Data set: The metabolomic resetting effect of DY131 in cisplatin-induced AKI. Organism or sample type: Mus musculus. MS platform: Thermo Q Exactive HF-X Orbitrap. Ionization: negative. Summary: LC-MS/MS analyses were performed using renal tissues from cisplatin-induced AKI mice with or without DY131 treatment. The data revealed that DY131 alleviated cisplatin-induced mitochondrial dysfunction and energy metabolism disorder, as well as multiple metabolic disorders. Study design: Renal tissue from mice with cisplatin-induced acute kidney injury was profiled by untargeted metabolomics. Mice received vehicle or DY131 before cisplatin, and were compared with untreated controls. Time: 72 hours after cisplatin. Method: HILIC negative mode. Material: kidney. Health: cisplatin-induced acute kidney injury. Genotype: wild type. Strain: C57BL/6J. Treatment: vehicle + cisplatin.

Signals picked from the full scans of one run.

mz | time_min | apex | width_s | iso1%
294.993 | 9.67 | 3.4e4 | 46 | -
168.980 | 9.67 | 2.0e4 | 12 | -
222.967 | 9.67 | 1.8e4 | 12 | -
310.174 | 9.67 | 1.5e4 | 22 | -
258.950 | 9.71 | 2.3e4 | 61 | -
372.971 | 9.71 | 2.3e4 | 45 | -
159.065 | 9.74 | 3.1e4 | 104 | -
163.024 | 9.74 | 2.6e4 | 78 | -
239.077 | 9.74 | 2.1e4 | 14 | -
86.023 | 9.74 | 2.1e4 | 7 | -
212.092 | 9.74 | 1.5e4 | 19 | -
237.091 | 9.77 | 4.1e4 | 29 | -
137.034 | 9.77 | 3.4e4 | 8 | -
173.081 | 9.79 | 3.0e4 | 17 | -
126.902 | 9.80 | 2.3e4 | 61 | -
134.893 | 9.80 | 2.0e4 | 8 | -
100.003 | 9.82 | 3.8e4 | 94 | -
247.989 | 9.82 | 3.2e4 | 42 | -
92.024 | 9.82 | 2.5e4 | 44 | -
276.894 | 9.82 | 1.1e4 | 7 | -
299.006 | 9.82 | 9.9e3 | 11 | -
262.953 | 9.83 | 1.2e5 | 65 | -
236.105 | 9.83 | 1.6e4 | 21 | -
186.112 | 9.83 | 1.5e4 | 22 | -
131.034 | 9.85 | 1.0e5 | 77 | -
137.023 | 9.85 | 4.1e4 | 19 | -
138.969 | 9.85 | 2.3e4 | 23 | -
263.952 | 9.85 | 1.7e4 | 14 | -
117.927 | 9.87 | 3.3e4 | 31 | -
209.045 | 9.87 | 2.2e4 | 6 | -
82.953 | 9.88 | 1.4e5 | 76 | -
306.171 | 9.88 | 1.8e4 | 47 | -
199.133 | 9.88 | 1.3e4 | 11 | -
192.910 | 9.90 | 4.8e4 | 57 | -
176.034 | 9.90 | 3.5e4 | 38 | -
170.081 | 9.90 | 1.7e4 | 8 | -
350.860 | 9.90 | 1.3e4 | 6 | -
248.973 | 9.90 | 1.0e4 | 11 | -
195.905 | 9.91 | 1.3e5 | 64 | -
272.883 | 9.91 | 8.8e4 | 67 | -
340.930 | 9.91 | 6.0e4 | 23 | -
227.004 | 9.91 | 4.4e4 | 50 | -
128.900 | 9.91 | 2.7e4 | 41 | -
172.097 | 9.91 | 2.3e4 | 65 | -
273.883 | 9.91 | 1.9e4 | 68 | -
346.056 | 9.91 | 1.0e4 | 8 | -
116.927 | 9.93 | 2.7e5 | 68 | -
124.039 | 9.93 | 1.3e5 | 168 | -
298.156 | 9.93 | 2.1e4 | 49 | -
348.912 | 9.93 | 2.1e4 | 13 | -
360.935 | 9.93 | 1.7e4 | 27 | -
310.174 | 9.93 | 1.5e4 | 48 | -
253.923 | 9.95 | 2.5e4 | 56 | -
164.034 | 9.95 | 2.2e4 | 43 | -
140.034 | 9.95 | 2.1e4 | 16 | -
328.185 | 9.95 | 1.8e4 | 38 | -
183.004 | 9.95 | 1.2e4 | 13 | -
252.924 | 9.96 | 2.3e5 | 62 | -
207.011 | 9.96 | 2.8e4 | 50 | -
168.980 | 9.96 | 2.2e4 | 6 | -
370.868 | 9.96 | 8.1e3 | 8 | -
114.935 | 9.98 | 1.8e5 | 56 | -
198.982 | 9.98 | 5.0e4 | 77 | -
125.034 | 9.98 | 2.6e4 | 93 | -
153.029 | 9.98 | 2.0e4 | 29 | -
225.168 | 9.98 | 1.9e4 | 19 | -
186.076 | 9.98 | 1.3e4 | 11 | -
297.152 | 10.00 | 1.1e5 | 64 | -
146.045 | 10.00 | 3.7e4 | 32 | -
326.187 | 10.00 | 2.7e4 | 30 | -
339.199 | 10.00 | 2.6e4 | 57 | -
244.960 | 10.00 | 2.2e4 | 31 | -
167.982 | 10.00 | 2.0e4 | 36 | -
197.993 | 10.00 | 1.7e4 | 37 | -
270.934 | 10.00 | 1.4e4 | 8 | -
284.268 | 10.00 | 8.9e3 | 4 | -
240.160 | 10.00 | 8.2e3 | 10 | -
311.168 | 10.01 | 2.0e5 | 68 | -
137.939 | 10.01 | 1.4e5 | 18 | -
132.029 | 10.01 | 3.5e4 | 81 | -
292.891 | 10.01 | 3.0e4 | 19 | -
310.902 | 10.01 | 3.0e4 | 18 | -
167.118 | 10.01 | 2.2e4 | 54 | -
138.979 | 10.01 | 1.6e4 | 9 | -
304.927 | 10.01 | 1.4e4 | 19 | -
166.983 | 10.03 | 1.6e5 | 69 | -
210.931 | 10.03 | 1.2e5 | 35 | -
232.924 | 10.03 | 1.2e5 | 22 | -
336.898 | 10.03 | 6.3e4 | 36 | 28
300.967 | 10.03 | 3.8e4 | 29 | -
80.916 | 10.03 | 3.7e4 | 45 | -
222.967 | 10.03 | 1.5e4 | 15 | -
485.134 | 10.03 | 1.5e4 | 18 | -
173.956 | 10.04 | 7.2e4 | 40 | -
256.960 | 10.04 | 5.0e4 | 24 | -
209.933 | 10.04 | 3.7e4 | 29 | -
335.902 | 10.04 | 2.0e4 | 14 | -
211.930 | 10.04 | 1.7e4 | 22 | -
334.938 | 10.04 | 1.6e4 | 20 | -
113.023 | 10.08 | 6.4e4 | 10 | -
299.971 | 10.08 | 1.3e4 | 21 | -
196.994 | 10.09 | 1.7e5 | 40 | -
186.113 | 10.09 | 1.1e4 | 19 | -
254.882 | 10.11 | 2.0e4 | 10 | -
348.934 | 10.11 | 1.2e4 | 8 | -
250.981 | 10.14 | 3.8e4 | 29 | -
338.896 | 10.14 | 7.4e3 | 11 | -
313.931 | 10.16 | 2.0e4 | 32 | -
276.931 | 10.16 | 1.8e4 | 51 | -
233.924 | 10.16 | 1.4e4 | 27 | -
194.081 | 10.16 | 1.2e4 | 7 | -
212.092 | 10.16 | 1.2e4 | 45 | -
299.007 | 10.16 | 8.2e3 | 11 | -
286.911 | 10.17 | 3.3e4 | 28 | -
235.181 | 10.17 | 1.4e4 | 17 | -
283.130 | 10.17 | 1.4e4 | 8 | -
269.212 | 10.19 | 1.1e4 | 7 | -
235.953 | 10.21 | 1.0e5 | 56 | -
172.097 | 10.21 | 1.3e4 | 24 | -
314.929 | 10.22 | 1.2e4 | 25 | -
278.000 | 10.24 | 2.2e4 | 46 | -
112.954 | 10.27 | 7.0e4 | 10 | -
137.034 | 10.29 | 2.7e4 | 15 | -
95.951 | 10.31 | 7.0e4 | 27 | -
335.902 | 10.31 | 1.6e4 | 15 | -
104.034 | 10.31 | 1.2e4 | 25 | -
169.086 | 10.32 | 1.3e4 | 7 | -
183.102 | 10.32 | 1.1e4 | 27 | -
273.883 | 10.34 | 8.8e3 | 17 | -
221.030 | 10.36 | 3.5e4 | 28 | -
252.884 | 10.36 | 1.1e4 | 13 | -
200.022 | 10.37 | 1.2e4 | 33 | -
135.044 | 10.39 | 4.5e4 | 168 | -
249.153 | 10.39 | 8.2e3 | 7 | -
237.950 | 10.41 | 1.2e4 | 21 | -
308.187 | 10.44 | 1.3e4 | 22 | -
223.027 | 10.44 | 7.6e3 | 9 | -
113.023 | 10.46 | 5.1e4 | 22 | -
253.092 | 10.46 | 9.5e3 | 18 | -
184.061 | 10.46 | 8.8e3 | 10 | -
326.187 | 10.47 | 1.5e4 | 27 | -
200.911 | 10.47 | 8.8e3 | 9 | -
85.028 | 10.49 | 5.5e4 | 32 | -
418.901 | 10.49 | 1.6e4 | 38 | -
181.008 | 10.49 | 1.3e4 | 29 | -
268.130 | 10.49 | 1.0e4 | 23 | -
389.290 | 10.49 | 8.9e3 | 24 | -
165.054 | 10.50 | 1.9e4 | 13 | -
280.236 | 10.56 | 1.1e4 | 8 | -
123.055 | 10.57 | 2.9e4 | 74 | -
182.988 | 10.57 | 9.6e3 | 12 | -
269.212 | 10.57 | 9.3e3 | 31 | -
96.008 | 10.62 | 5.0e4 | 26 | -
114.055 | 10.62 | 3.3e4 | 20 | -
138.969 | 10.64 | 2.0e4 | 13 | -
112.998 | 10.65 | 4.9e4 | 15 | -
183.004 | 10.65 | 1.2e4 | 30 | -
134.893 | 10.65 | 1.1e4 | 12 | -
254.881 | 10.65 | 9.2e3 | 7 | -
192.066 | 10.69 | 1.3e4 | 51 | -
149.060 | 10.72 | 1.3e4 | 21 | -
125.023 | 10.74 | 2.6e4 | 17 | -
343.898 | 10.74 | 9.5e3 | 26 | -
86.024 | 10.75 | 2.2e4 | 31 | -
139.050 | 10.75 | 1.9e4 | 14 | -
194.081 | 10.75 | 1.5e4 | 47 | -
182.988 | 10.75 | 1.2e4 | 5 | -
328.185 | 10.77 | 1.7e4 | 8 | -
254.015 | 10.77 | 1.3e4 | 48 | -
137.034 | 10.79 | 2.6e4 | 19 | -
205.159 | 10.79 | 8.9e3 | 7 | -
138.019 | 10.82 | 1.7e5 | 48 | -
201.112 | 10.84 | 9.3e3 | 13 | -
182.081 | 10.84 | 8.0e3 | 7 | -
109.039 | 10.90 | 4.9e4 | 139 | -
173.081 | 10.90 | 2.1e4 | 38 | -
186.932 | 10.90 | 1.7e4 | 13 | -
241.217 | 10.92 | 1.7e4 | 31 | -
282.252 | 10.94 | 1.8e4 | 46 | -
300.967 | 10.94 | 1.5e4 | 5 | -
172.097 | 10.94 | 1.4e4 | 15 | -
248.973 | 10.95 | 6.6e4 | 44 | -
138.969 | 10.95 | 2.4e4 | 9 | -
200.911 | 10.95 | 1.6e4 | 11 | -
209.948 | 10.95 | 1.3e4 | 8 | -
101.979 | 10.97 | 3.4e4 | 16 | -
125.034 | 10.97 | 3.2e4 | 9 | -
182.988 | 10.97 | 2.4e4 | 8 | -
357.937 | 10.98 | 2.2e4 | 22 | -
139.050 | 11.00 | 2.7e4 | 6 | -
108.044 | 11.00 | 1.7e4 | 24 | -
184.937 | 11.02 | 3.9e4 | 33 | -
181.008 | 11.02 | 2.4e4 | 22 | -
239.999 | 11.02 | 2.1e4 | 24 | -
258.920 | 11.03 | 3.9e4 | 13 | -
99.005 | 11.05 | 9.7e4 | 31 | -
119.975 | 11.06 | 7.7e4 | 23 | -
78.918 | 11.08 | 3.2e4 | 9 | -
244.960 | 11.08 | 2.1e4 | 18 | -
328.184 | 11.08 | 2.1e4 | 9 | -
86.024 | 11.11 | 3.9e4 | 14 | -
168.066 | 11.11 | 2.9e4 | 7 | -
118.040 | 11.13 | 3.6e4 | 134 | -
201.025 | 11.13 | 2.9e4 | 12 | -
182.988 | 11.13 | 2.4e4 | 8 | -
282.252 | 11.13 | 2.2e4 | 8 | -
169.061 | 11.13 | 2.0e4 | 37 | -
124.006 | 11.16 | 2.3e5 | 35 | -
253.217 | 11.16 | 2.4e4 | 6 | -
182.081 | 11.16 | 1.8e4 | 9 | -
237.091 | 11.18 | 2.5e4 | 12 | -
227.004 | 11.19 | 3.0e4 | 33 | -
166.983 | 11.21 | 1.5e5 | 30 | -
80.916 | 11.21 | 4.4e4 | 22 | -
201.019 | 11.21 | 2.9e4 | 7 | -
258.921 | 11.21 | 2.4e4 | 7 | -
150.055 | 11.21 | 2.2e4 | 11 | -
156.997 | 11.22 | 1.4e5 | 24 | -
191.055 | 11.22 | 2.3e4 | 20 | -
129.055 | 11.24 | 9.8e4 | 47 | -
138.940 | 11.24 | 4.8e4 | 14 | -
204.970 | 11.24 | 2.6e4 | 25 | -
192.066 | 11.24 | 2.2e4 | 23 | -
267.073 | 11.25 | 6.4e4 | 37 | -
160.039 | 11.25 | 2.8e4 | 10 | -
211.108 | 11.27 | 2.6e4 | 50 | -
164.034 | 11.29 | 3.1e4 | 24 | -
149.001 | 11.29 | 2.3e4 | 10 | -
74.023 | 11.32 | 1.8e4 | 10 | -
134.972 | 11.33 | 7.9e4 | 34 | -
180.041 | 11.33 | 3.1e4 | 38 | -
159.008 | 11.35 | 4.6e4 | 34 | -
237.091 | 11.35 | 2.7e4 | 10 | -
169.061 | 11.35 | 2.4e4 | 9 | -
168.102 | 11.37 | 3.0e4 | 19 | -
280.997 | 11.37 | 2.6e4 | 14 | -
338.964 | 11.37 | 2.3e4 | 7 | -
182.081 | 11.37 | 2.0e4 | 9 | -
77.968 | 11.38 | 3.8e4 | 53 | -
223.027 | 11.38 | 2.4e4 | 9 | -
295.085 | 11.40 | 2.9e4 | 15 | -
205.159 | 11.40 | 1.5e4 | 9 | -
185.081 | 11.41 | 3.3e4 | 13 | -
258.957 | 11.43 | 2.5e4 | 17 | -
128.900 | 11.43 | 2.3e4 | 16 | -
201.019 | 11.45 | 3.3e4 | 17 | -
183.004 | 11.45 | 2.1e4 | 13 | -
198.113 | 11.45 | 1.9e4 | 7 | -
93.008 | 11.46 | 4.4e4 | 40 | -
244.960 | 11.46 | 2.2e4 | 13 | -
203.988 | 11.46 | 1.6e4 | 10 | -
210.009 | 11.48 | 2.0e4 | 10 | -
170.081 | 11.51 | 2.4e4 | 27 | -
173.081 | 11.54 | 2.5e4 | 17 | -
338.964 | 11.54 | 2.5e4 | 9 | -
182.988 | 11.56 | 2.6e4 | 22 | -
227.004 | 11.56 | 2.6e4 | 5 | -
149.001 | 11.56 | 2.5e4 | 14 | -
293.891 | 11.56 | 2.0e4 | 8 | -
185.081 | 11.57 | 4.2e4 | 9 | -
240.000 | 11.59 | 2.1e4 | 14 | -
159.065 | 11.62 | 4.6e4 | 22 | -
310.174 | 11.65 | 4.6e4 | 36 | -
220.146 | 11.65 | 2.0e4 | 6 | -
223.027 | 11.71 | 1.9e4 | 7 | -
192.066 | 11.73 | 1.8e4 | 12 | -
116.034 | 11.78 | 7.6e4 | 11 | -
201.024 | 11.78 | 2.9e4 | 13 | -
237.091 | 11.78 | 2.4e4 | 6 | -
133.001 | 11.79 | 2.4e4 | 10 | -
212.092 | 11.79 | 1.8e4 | 10 | -
198.113 | 11.81 | 1.9e4 | 7 | -
160.039 | 11.83 | 2.6e4 | 8 | -
116.070 | 11.84 | 1.0e5 | 6 | -
150.055 | 11.84 | 2.5e4 | 6 | -
168.066 | 11.84 | 2.5e4 | 7 | -
332.884 | 11.84 | 2.0e4 | 6 | -
126.903 | 11.84 | 1.5e4 | 9 | -
128.900 | 11.89 | 2.3e4 | 13 | -
